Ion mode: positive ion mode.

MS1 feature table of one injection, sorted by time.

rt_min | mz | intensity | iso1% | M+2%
11.68 | 140.997 | 1.5e1 | - | -
11.69 | 111.522 | 3.0e1 | - | -
11.70 | 186.967 | 3.6e1 | - | -
11.70 | 619.291 | 2.2e1 | - | -
11.70 | 506.327 | 1.6e1 | - | -
11.75 | 335.155 | 2.5e1 | - | -
11.75 | 130.970 | 2.7e1 | - | -
11.75 | 241.889 | 1.7e1 | - | -
11.77 | 111.523 | 2.7e1 | - | -
11.77 | 494.332 | 2.6e1 | - | -
11.77 | 478.302 | 2.6e1 | - | -
11.77 | 504.277 | 2.0e1 | - | -
11.77 | 521.347 | 1.6e1 | - | -
11.78 | 158.965 | 5.9e1 | - | -
11.79 | 241.894 | 2.1e1 | - | -
11.84 | 143.963 | 2.8e1 | - | -
11.84 | 261.233 | 2.5e1 | - | -
11.85 | 454.304 | 4.0e1 | - | -
11.86 | 145.952 | 1.7e1 | - | -
11.86 | 184.991 | 2.2e1 | - | -
11.87 | 561.197 | 2.9e1 | - | -
11.87 | 563.195 | 2.8e1 | - | -
11.87 | 679.436 | 2.1e1 | - | -
11.88 | 529.255 | 4.5e1 | 32 | -
11.88 | 261.226 | 2.3e1 | - | -
11.89 | 465.264 | 4.3e1 | - | -
11.89 | 271.063 | 1.9e1 | - | -
11.90 | 253.053 | 4.8e1 | - | -
11.90 | 560.192 | 3.9e1 | - | -
11.92 | 616.465 | 3.8e1 | - | -
11.92 | 704.534 | 1.8e1 | - | -
11.92 | 243.218 | 1.6e1 | - | -
11.92 | 433.239 | 5.6e1 | 32 | -
11.92 | 141.965 | 3.0e1 | - | -
11.92 | 415.224 | 2.7e1 | - | -
11.92 | 939.506 | 1.9e1 | - | -
11.93 | 241.896 | 1.6e1 | - | -
11.94 | 184.985 | 2.5e1 | - | -
11.94 | 560.179 | 1.9e1 | - | -
11.95 | 572.443 | 5.5e1 | - | -
